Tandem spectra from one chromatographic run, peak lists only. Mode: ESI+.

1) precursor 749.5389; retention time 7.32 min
749.5382 100
747.5186 2
746.4714 2
745.9733 2
309.2707 1
747.4492 1
283.2633 1
747.9481 1
311.2925 1
89.0591 1
133.0879 1

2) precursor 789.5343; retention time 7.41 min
789.5331 100
309.2785 2
310.2807 2
507.2794 1
177.1131 1
787.5366 1
786.5664 1
133.0841 1
283.2613 1
785.5948 1
89.0591 1
727.5566 1

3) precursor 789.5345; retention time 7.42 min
789.5342 100
309.2778 2
310.2827 2
787.4838 1
507.2778 1
89.0597 1
85.0987 1
787.5304 1
786.4911 1
785.6040 1
787.5970 1

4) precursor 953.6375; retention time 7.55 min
953.6420 100
950.6084 2
951.6058 2
949.6707 2
309.2756 2
311.2943 1
312.2971 1
283.2630 1
950.7067 1
952.0824 1
932.6485 1
669.3614 1
133.0807 1
193.1205 1

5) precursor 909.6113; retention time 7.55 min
909.6141 100
907.5892 4
905.5826 4
908.0725 3
906.5757 2
905.6499 2
309.2746 1
907.0489 1
321.2400 1
312.2979 1
283.2628 1
175.1258 1
906.0519 1
240.1656 1

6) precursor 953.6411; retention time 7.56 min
953.6393 100
949.6855 2
949.6470 2
951.6128 1
950.5819 1
312.2982 1
669.3531 1
669.3839 1
215.1184 1
950.6975 1
950.1229 1

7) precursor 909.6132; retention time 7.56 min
909.6132 100
907.5854 4
905.5701 2
905.6241 2
908.0780 2
906.5663 1
311.2976 1
309.2813 1
215.1279 1
283.2598 1
89.0603 1
287.1498 1
626.3486 1
222.1425 1

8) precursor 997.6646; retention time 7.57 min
997.6653 100
995.6511 2
993.7204 1
994.6785 1
993.6492 1
311.2945 1
993.6049 1
713.3997 1
992.6406 1
89.0590 1
309.2786 1
994.6302 1
312.3026 1
940.6521 1

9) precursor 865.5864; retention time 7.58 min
865.5879 100
864.0570 7
863.5498 5
862.5559 2
861.5673 1
861.5932 1
309.2809 1
312.2937 1
862.6511 1
581.3129 1
862.0557 1
178.1192 1
215.1309 1
862.4005 1

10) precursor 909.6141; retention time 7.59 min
909.6138 100
907.5738 3
908.0789 2
905.5586 1
905.6027 1
906.5433 1
906.6035 1
309.2804 1
311.2982 1
625.3566 1
906.6812 1
199.1318 1
312.2964 1
215.1275 1

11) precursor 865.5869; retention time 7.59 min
865.5873 100
864.0590 6
863.5571 6
309.2782 2
862.5353 2
311.2959 1
310.2790 1
133.0852 1
861.6178 1
581.3143 1
90.0619 1
863.0804 1
861.5172 1
861.5578 1

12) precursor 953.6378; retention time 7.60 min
953.6406 100
951.6318 2
949.6260 2
950.6101 1
309.2769 1
950.6821 1
949.6828 1
669.3685 1
311.2946 1
951.1053 1
133.0843 1
215.1274 1
312.2994 1
895.6346 1
